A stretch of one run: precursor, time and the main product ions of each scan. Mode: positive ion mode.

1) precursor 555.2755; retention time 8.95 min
121.062 17
123.041 63
137.058 26
163.072 17
177.089 17
179.068 17
181.084 45
193.082 13
195.089 100
197.078 23
209.078 18
223.094 22
237.108 15
239.128 13
251.123 14
253.103 19
255.119 20
295.151 22
309.167 15
311.147 17
325.161 15
351.180 17

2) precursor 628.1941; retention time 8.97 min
73.048 13
123.042 31
137.057 26
181.082 22
195.088 57
197.080 15
209.077 13
223.063 71
224.064 15
225.042 32
237.111 21
285.010 50
287.009 13
299.061 58
300.061 25
329.160 12
355.070 100
356.071 37
357.070 20
359.030 32
371.101 26
429.091 15

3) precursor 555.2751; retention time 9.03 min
121.062 19
123.042 59
137.056 33
179.068 16
181.083 30
193.084 13
195.089 100
197.080 22
209.080 25
223.095 17
235.131 15
237.110 19
251.126 16
253.104 14
255.117 14
293.139 15
295.153 20
309.134 12
309.167 13
311.145 19
313.162 12
553.292 14

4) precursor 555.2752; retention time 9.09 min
123.042 42
137.056 18
179.066 13
179.105 14
181.084 32
195.090 100
196.097 11
197.077 25
209.079 22
221.116 14
223.093 17
235.131 13
237.110 27
251.126 13
253.104 21
255.122 25
279.119 11
293.138 12
295.151 11
309.172 15
311.145 20
323.148 12

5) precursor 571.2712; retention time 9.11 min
97.065 17
123.042 70
137.057 33
179.068 24
181.083 47
183.065 18
193.083 28
195.090 100
197.079 27
209.080 35
221.116 18
235.130 20
237.107 19
251.089 21
251.124 26
253.104 23
255.121 40
267.118 20
283.116 19
311.146 17
313.162 19
329.155 20

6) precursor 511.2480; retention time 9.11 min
123.041 48
137.058 15
153.052 10
163.072 9
181.083 18
191.065 11
193.083 14
195.087 100
196.089 9
197.077 9
209.079 18
221.116 12
223.093 18
237.111 17
249.109 9
251.122 11
253.103 9
256.262 11
267.122 20
283.113 11
509.235 10
511.250 10

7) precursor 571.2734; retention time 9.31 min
123.041 69
137.059 41
179.068 22
179.105 25
181.083 34
183.064 20
193.081 25
195.090 100
197.077 35
209.081 19
237.109 26
251.123 24
253.103 21
253.142 20
255.119 25
267.118 17
295.150 24
311.144 19
313.164 20
323.147 19
329.158 20
569.298 16

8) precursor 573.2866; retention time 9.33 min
123.041 79
137.058 50
181.082 49
183.062 20
193.085 20
195.090 100
197.077 34
209.076 24
211.094 29
223.093 30
237.109 28
251.125 27
253.103 33
253.138 37
255.119 40
295.151 22
313.162 26
325.162 25
327.140 26
329.157 37
571.276 20
571.470 63

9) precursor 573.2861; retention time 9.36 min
123.041 85
137.057 52
139.075 18
165.053 18
181.083 58
183.062 33
193.082 29
195.090 100
197.077 39
209.077 22
211.090 16
221.116 16
223.094 22
235.131 18
237.109 17
253.102 24
255.119 30
267.121 22
295.149 21
313.161 30
329.157 26
571.468 58

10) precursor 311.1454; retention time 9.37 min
60.046 25
97.068 20
107.084 17
109.100 32
116.109 22
121.061 28
123.042 38
123.082 39
137.058 19
155.068 16
179.065 16
181.083 100
183.061 26
193.085 18
205.121 15
221.117 19
237.109 23
253.138 27
256.266 18
309.131 25
309.163 42
311.148 31

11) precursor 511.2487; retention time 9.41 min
121.063 10
123.042 37
123.080 9
137.057 10
163.071 13
179.103 10
181.081 14
193.084 17
195.087 100
196.089 9
197.079 18
209.078 32
223.092 14
235.130 9
237.110 24
251.125 12
265.105 9
265.146 9
267.119 17
309.131 11
325.160 11
511.248 9

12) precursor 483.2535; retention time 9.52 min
121.063 18
123.042 69
137.058 38
139.076 20
163.074 22
179.066 19
179.103 18
181.083 63
183.061 20
193.082 26
195.089 100
197.079 28
209.079 42
223.093 33
235.131 32
237.109 60
251.123 29
253.103 17
253.142 16
255.120 26
295.147 24
351.179 29

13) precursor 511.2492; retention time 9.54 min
121.062 15
123.041 29
137.057 10
153.053 9
165.052 10
179.068 16
179.104 11
181.083 26
193.084 23
195.088 100
197.078 14
209.079 18
221.115 10
223.093 17
237.108 13
251.124 15
255.122 13
265.105 11
267.121 21
325.162 14
509.281 10
511.249 11

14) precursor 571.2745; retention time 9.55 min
123.042 74
137.057 51
179.067 20
181.083 61
183.062 20
193.084 17
195.089 100
197.078 21
209.078 32
221.115 21
235.128 19
237.109 23
239.124 17
251.126 18
253.105 23
253.141 18
255.121 19
267.118 20
311.147 22
313.161 19
325.160 21
329.158 32

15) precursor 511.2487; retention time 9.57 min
121.062 10
123.041 31
137.057 14
138.069 9
179.068 12
179.103 10
181.084 14
183.063 15
193.085 10
195.089 100
196.090 14
197.076 17
209.079 26
223.092 13
237.108 21
251.125 12
253.104 10
267.121 21
295.114 9
311.147 9
325.161 9
511.254 13

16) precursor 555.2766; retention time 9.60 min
121.063 15
123.042 77
123.081 13
137.057 28
165.053 12
177.088 14
179.103 13
181.083 30
183.063 11
193.084 22
195.089 100
197.078 16
209.078 21
223.094 29
235.132 11
237.110 24
251.124 14
253.104 13
267.120 22
295.153 20
311.147 19
555.276 14

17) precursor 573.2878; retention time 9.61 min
123.042 91
137.057 57
165.054 20
179.069 18
181.083 86
183.066 18
193.082 22
195.091 100
197.078 52
209.079 32
211.090 20
223.092 18
237.108 22
253.103 20
253.141 33
255.120 39
267.118 25
295.149 25
311.145 25
313.160 19
329.161 44
571.470 68

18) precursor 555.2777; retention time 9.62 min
123.042 47
137.058 23
179.069 18
181.083 38
193.083 13
195.088 100
196.090 17
197.078 18
209.078 18
211.095 12
221.116 15
223.092 13
235.130 11
237.110 22
251.123 14
255.120 18
267.121 15
295.117 17
295.150 19
309.166 10
311.145 20
313.165 13

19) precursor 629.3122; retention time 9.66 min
123.041 59
137.056 28
179.068 17
181.084 36
183.063 16
195.089 100
197.078 35
209.078 27
223.094 17
237.109 13
251.125 13
253.104 22
255.119 24
267.118 21
269.138 14
293.163 12
295.151 12
313.162 23
325.161 18
329.157 38
341.155 15
385.184 15

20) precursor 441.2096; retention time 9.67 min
121.062 29
123.042 100
137.057 36
163.072 18
165.054 20
177.090 23
179.103 17
181.083 49
183.061 25
193.083 21
195.088 47
197.080 18
209.078 17
223.095 17
237.109 32
237.145 15
239.089 15
251.124 25
253.139 18
255.120 39
311.145 17
439.232 15

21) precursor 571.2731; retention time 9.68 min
121.063 19
123.042 54
137.057 32
163.074 14
179.066 14
181.083 36
193.084 18
195.090 100
197.080 29
209.079 31
211.093 14
221.115 13
223.095 19
237.108 25
253.104 20
255.119 19
267.119 13
283.113 15
295.153 16
311.149 17
325.158 13
329.157 18

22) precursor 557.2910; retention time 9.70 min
123.042 59
137.057 34
165.052 12
177.086 18
181.084 46
193.083 16
195.088 100
196.089 16
197.080 34
209.077 14
221.116 14
223.094 19
237.109 26
251.123 11
253.138 11
255.120 16
295.149 17
311.145 24
313.163 20
329.155 14
555.309 11
557.296 13

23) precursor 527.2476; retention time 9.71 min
123.042 57
123.082 12
137.057 39
138.065 11
165.092 12
179.106 15
181.083 32
193.084 16
195.089 100
197.080 21
209.078 41
211.096 24
223.091 16
239.089 11
253.104 14
255.120 21
265.104 12
267.119 30
279.119 14
283.114 12
293.137 15
311.146 12

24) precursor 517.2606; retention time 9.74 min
121.063 14
123.042 67
137.057 40
165.053 9
179.067 13
179.104 17
181.084 33
183.064 17
193.081 11
195.096 34
197.078 33
209.077 17
211.091 9
237.110 17
251.124 14
255.120 27
269.133 14
271.118 10
459.413 15
515.375 10
515.442 100
517.262 10

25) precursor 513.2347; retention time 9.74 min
121.064 14
123.042 72
123.080 15
137.057 29
179.068 17
179.103 15
181.083 49
183.062 19
193.082 21
195.088 100
196.089 22
197.080 32
209.078 34
223.096 33
237.108 21
251.126 16
255.120 22
265.105 15
267.119 34
323.148 14
325.161 14
511.248 20

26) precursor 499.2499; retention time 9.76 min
121.062 22
123.042 97
137.057 28
165.054 15
177.086 16
179.069 28
179.104 18
181.083 65
183.062 24
193.084 15
195.090 100
196.090 19
197.077 36
223.093 20
237.108 33
239.089 15
251.122 16
253.104 16
253.138 16
255.121 42
295.151 32
369.190 16

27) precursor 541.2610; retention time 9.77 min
121.063 19
123.042 55
137.057 23
179.067 19
181.084 42
193.084 19
195.089 100
196.093 14
197.079 14
209.077 28
221.113 13
223.094 20
237.109 29
253.103 15
255.117 12
267.118 23
277.143 15
279.120 12
283.115 15
295.120 12
295.150 29
353.194 15

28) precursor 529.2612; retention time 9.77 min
123.042 89
137.057 43
165.052 25
179.103 20
181.083 43
183.060 19
193.082 24
195.089 100
197.077 37
207.099 17
209.077 44
223.093 18
237.109 21
251.125 16
255.119 28
267.118 33
269.138 17
281.136 15
283.113 21
325.164 15
527.443 45
529.265 17

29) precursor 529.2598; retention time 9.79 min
121.063 24
123.041 100
137.057 61
179.065 16
179.104 29
181.082 39
183.062 21
193.084 45
195.088 85
197.077 47
209.079 27
211.094 27
221.116 18
223.092 32
251.090 18
251.126 18
253.105 20
255.120 61
267.123 26
281.136 20
527.438 43
529.263 24

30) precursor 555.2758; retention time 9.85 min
123.042 41
137.058 30
165.053 13
179.066 13
181.083 45
183.062 13
193.083 16
195.087 100
197.079 15
209.078 27
223.093 15
237.110 27
251.124 16
253.105 13
253.139 14
255.119 19
295.118 12
295.149 16
309.168 14
311.150 13
313.163 15
555.281 14

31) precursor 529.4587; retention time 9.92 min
121.062 5
123.041 27
137.056 12
139.075 4
151.073 4
179.068 4
181.082 16
193.082 6
195.092 17
197.079 12
209.078 11
211.094 7
237.110 6
239.089 4
251.125 5
253.102 6
255.118 7
267.120 6
329.155 5
339.178 5
527.441 16
529.459 100

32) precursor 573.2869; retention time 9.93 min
123.042 88
137.057 51
181.083 57
183.061 23
193.082 21
195.089 100
197.078 47
209.078 39
211.093 30
221.116 17
237.109 38
239.088 17
253.105 20
255.121 43
267.119 25
269.137 20
295.151 28
313.162 20
325.157 18
329.154 40
383.202 18
571.471 49

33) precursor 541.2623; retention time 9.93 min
123.042 69
125.022 16
137.058 35
181.084 74
193.083 26
195.089 100
197.077 25
207.099 23
209.077 51
221.114 25
223.093 32
235.130 23
237.108 60
239.086 20
253.105 19
253.142 23
267.119 29
279.119 30
283.114 27
295.152 43
411.233 17
539.282 20

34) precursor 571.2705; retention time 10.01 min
121.063 16
123.041 79
137.058 53
177.089 17
179.068 19
181.083 55
183.062 22
193.083 16
195.090 100
197.079 25
209.078 35
223.094 27
237.108 26
251.128 21
253.105 20
253.139 17
255.119 25
267.121 31
313.162 25
325.160 20
327.140 17
329.157 28

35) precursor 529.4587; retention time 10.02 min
121.062 5
123.042 35
137.056 9
179.068 9
179.104 5
181.083 18
193.085 5
195.089 31
197.078 14
207.098 6
209.077 12
211.094 7
221.116 5
223.094 8
237.112 6
251.127 6
255.120 11
267.121 6
283.116 6
325.159 5
527.442 14
529.459 100

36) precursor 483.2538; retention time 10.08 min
121.062 27
123.042 92
137.058 51
165.051 30
177.087 22
179.068 26
179.103 29
181.084 51
193.083 26
195.089 100
197.078 31
209.080 30
221.115 25
223.094 39
237.109 57
251.123 26
255.122 23
295.151 36
351.174 24
353.192 21
481.240 24
483.252 23

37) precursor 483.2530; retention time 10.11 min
121.062 16
123.041 73
137.057 39
139.073 15
163.076 15
179.105 21
181.083 41
183.063 14
193.083 23
195.087 100
197.077 22
209.077 28
221.113 19
223.094 26
235.132 26
237.109 34
255.119 18
295.120 15
295.151 19
481.239 27
481.274 15
483.253 22

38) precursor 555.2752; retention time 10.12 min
121.065 13
123.041 53
137.057 33
163.072 12
179.067 16
179.104 11
181.084 34
193.084 15
195.088 100
197.078 23
221.116 13
235.131 15
237.109 24
239.088 16
251.124 16
255.119 16
293.137 16
295.151 19
309.164 12
311.146 18
313.161 15
555.282 11

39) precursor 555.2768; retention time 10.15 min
123.041 55
137.058 21
179.067 12
181.083 38
193.083 15
195.088 100
197.079 20
209.080 20
223.095 12
235.130 12
237.109 21
251.125 13
253.143 10
255.118 15
293.138 13
295.115 12
295.150 22
309.164 12
311.147 18
313.162 10
365.197 14
553.292 12

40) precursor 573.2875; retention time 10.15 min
121.062 19
123.042 100
137.058 74
181.083 61
183.061 21
193.084 21
195.091 95
197.078 55
209.078 35
223.091 24
237.109 38
253.107 23
255.121 45
267.116 31
269.135 20
295.153 25
309.166 22
311.147 42
313.160 39
329.157 42
571.481 22
573.285 22

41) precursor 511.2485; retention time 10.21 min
121.061 26
123.042 46
137.057 18
163.073 14
165.052 13
179.068 12
181.083 18
191.066 14
193.082 14
195.087 100
209.078 34
211.092 12
223.091 12
237.109 18
249.111 13
251.123 16
256.261 13
265.102 13
267.120 27
295.148 12
311.145 12
511.252 16

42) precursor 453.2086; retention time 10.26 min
121.062 24
123.041 100
165.051 15
179.067 29
179.103 20
181.083 29
183.062 17
193.081 35
195.087 97
196.091 22
205.083 16
207.098 17
209.077 51
211.092 16
221.112 19
223.095 22
235.130 19
237.146 16
251.126 23
267.118 30
307.150 19
325.161 19

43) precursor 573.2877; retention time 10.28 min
123.041 98
137.057 45
165.052 19
179.104 19
181.083 78
195.089 100
197.077 36
209.079 25
211.093 32
223.093 24
237.109 47
251.124 22
253.102 19
253.142 20
255.121 43
267.119 24
269.137 23
295.151 31
311.145 25
313.162 37
329.156 47
571.468 26

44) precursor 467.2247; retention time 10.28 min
121.062 20
123.042 56
137.058 16
177.088 16
181.083 32
183.062 16
193.080 22
195.087 100
205.082 15
207.099 24
209.078 29
223.091 15
235.131 22
237.110 39
255.121 16
265.100 17
267.120 20
279.156 15
293.132 15
337.158 19
349.200 17
465.250 16

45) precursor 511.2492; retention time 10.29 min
121.062 37
123.041 53
137.057 25
139.075 13
163.072 15
177.089 15
181.083 30
183.062 14
193.084 22
195.088 100
197.078 35
209.077 30
221.114 17
223.093 17
237.109 34
251.120 16
265.106 14
267.119 25
309.166 14
325.162 16
509.300 15
511.246 16

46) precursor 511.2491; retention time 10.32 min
121.063 15
123.042 58
137.057 25
165.053 19
177.089 15
179.104 14
181.082 26
193.083 21
195.088 100
196.090 18
197.078 20
209.079 51
223.095 16
237.110 28
251.088 14
251.123 14
267.120 30
295.155 13
309.167 15
325.158 19
509.241 14
511.246 17

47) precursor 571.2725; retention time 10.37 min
123.042 83
137.059 61
179.067 23
181.083 76
183.064 25
193.083 24
195.090 100
197.077 36
209.078 38
223.094 23
237.110 53
251.126 30
253.103 33
253.140 32
255.119 39
267.120 23
269.134 23
311.144 28
313.161 23
325.163 19
329.154 47
569.487 30

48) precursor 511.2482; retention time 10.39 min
121.063 23
123.043 51
137.058 19
177.088 12
179.105 16
181.083 40
193.083 11
195.088 100
196.091 12
197.080 21
207.101 15
209.077 40
221.114 12
223.095 11
237.112 13
251.125 19
265.103 13
267.119 26
309.132 10
323.145 13
325.166 12
509.256 11

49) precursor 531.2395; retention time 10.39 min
123.041 100
137.057 57
138.062 16
139.072 18
165.053 22
177.088 15
181.084 41
193.082 19
195.091 67
197.079 61
209.078 45
211.093 39
237.111 26
251.124 25
253.107 26
255.119 47
267.120 26
269.135 25
271.114 31
399.196 16
473.395 16
529.456 44

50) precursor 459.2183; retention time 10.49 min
121.062 26
123.042 100
137.057 77
138.065 17
139.071 20
165.051 26
179.067 37
181.083 44
183.063 59
193.084 30
195.097 31
197.078 36
211.091 19
221.116 23
237.111 15
251.123 17
253.105 25
255.119 89
267.118 22
269.135 46
329.155 33
457.228 16

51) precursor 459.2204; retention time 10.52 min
74.097 14
121.063 29
123.042 100
124.044 14
137.057 70
138.065 12
165.052 15
179.068 25
181.083 38
183.062 49
193.084 21
195.097 43
197.078 29
211.096 13
251.123 13
253.105 18
253.141 27
255.119 61
267.122 17
269.136 45
329.157 30
457.240 15

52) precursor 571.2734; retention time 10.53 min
121.062 26
123.042 84
137.057 26
139.071 20
165.054 21
179.068 33
181.083 66
193.084 22
195.091 100
197.078 53
209.078 42
223.094 30
237.110 37
239.088 24
253.141 21
255.120 41
267.119 22
295.153 25
311.147 27
313.160 33
329.158 35
569.494 28

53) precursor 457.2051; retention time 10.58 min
121.061 22
123.041 100
137.058 65
139.071 15
164.082 14
165.051 21
179.068 21
179.106 16
181.082 49
183.063 36
193.083 36
195.092 47
197.077 46
209.077 33
223.093 18
237.110 30
251.125 27
255.120 57
267.118 36
269.135 36
329.157 26
455.225 18

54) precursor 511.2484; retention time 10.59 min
121.062 23
123.041 75
137.056 41
139.075 16
165.052 22
181.083 41
193.083 26
195.088 100
197.078 20
209.077 53
223.092 27
235.131 17
237.110 33
239.085 17
249.109 22
251.127 23
253.104 22
255.119 17
265.104 29
267.121 32
282.278 19
307.153 16

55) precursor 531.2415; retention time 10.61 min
121.062 26
123.042 100
137.057 65
138.065 22
165.053 19
179.067 22
181.083 51
183.063 28
193.081 22
195.096 48
197.079 39
207.097 19
209.078 29
211.093 38
223.093 21
253.105 21
255.120 69
267.118 38
269.136 29
329.154 28
529.262 19
529.452 41

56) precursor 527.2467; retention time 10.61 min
74.098 24
123.042 100
137.056 49
179.070 26
179.105 26
181.083 53
193.083 40
195.090 73
197.078 41
207.099 20
209.077 85
221.113 33
223.095 28
237.111 27
251.124 27
253.104 21
265.103 20
267.120 42
279.123 25
295.149 24
323.145 25
339.182 21

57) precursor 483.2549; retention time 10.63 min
121.062 41
123.042 100
137.057 31
165.051 21
177.088 21
181.084 65
195.090 57
197.077 17
209.080 37
221.113 23
223.093 40
237.109 37
251.126 22
255.118 27
267.117 18
277.142 18
293.138 18
295.151 24
351.179 23
353.192 18
481.248 25
483.258 27

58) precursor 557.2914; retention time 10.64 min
123.042 100
137.057 53
165.052 18
179.068 24
179.105 19
181.083 74
193.083 21
195.092 75
197.079 37
209.079 32
221.115 18
223.094 23
237.109 49
253.103 19
253.139 24
255.120 37
267.121 27
295.151 18
311.146 26
313.163 23
555.276 20
557.291 19

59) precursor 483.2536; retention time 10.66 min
121.062 44
123.041 100
137.057 29
163.074 28
179.103 37
181.083 54
183.061 29
193.085 33
195.093 38
197.077 33
209.079 37
221.115 33
223.094 54
235.131 26
237.108 48
239.089 23
251.126 24
255.117 24
267.121 27
291.155 23
295.150 24
483.254 29

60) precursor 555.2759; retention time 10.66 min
123.042 100
137.056 51
179.067 27
181.083 71
183.061 24
193.083 29
195.090 70
197.079 37
209.079 45
221.115 38
223.093 30
237.109 53
251.125 28
253.140 24
255.118 26
267.120 28
295.113 26
295.151 33
309.130 24
309.164 39
311.148 31
313.161 26

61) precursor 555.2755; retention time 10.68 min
121.062 30
123.041 100
137.057 34
177.088 23
179.067 22
181.083 63
183.063 18
193.084 33
195.093 67
197.077 28
209.077 41
223.095 37
237.109 58
251.123 32
253.104 26
253.139 21
255.119 33
267.120 21
295.151 37
309.135 19
309.165 23
311.147 36

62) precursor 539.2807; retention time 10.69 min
121.061 26
123.041 100
137.057 41
177.088 29
179.066 28
179.105 21
181.082 57
193.084 48
195.088 73
197.080 33
209.078 54
221.115 24
223.092 25
235.131 28
237.107 47
251.126 21
253.104 22
279.120 35
293.135 31
295.150 36
537.267 29
539.281 26

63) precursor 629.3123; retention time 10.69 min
123.041 100
137.057 58
179.067 27
181.083 66
193.084 23
195.093 65
197.078 58
209.078 38
211.095 22
237.109 35
239.086 21
251.123 37
253.102 38
255.121 39
267.120 26
311.147 39
313.162 41
323.145 26
325.160 23
329.157 63
341.159 23
369.189 26

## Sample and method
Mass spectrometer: maXis
Preparation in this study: C18 reversed-phase UHPLC with Bruker maXis Impact, positive polarity LC-MS/MS.
Run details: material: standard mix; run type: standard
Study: Rat Pelvic Floor Muscles Test Dataset Upload 2
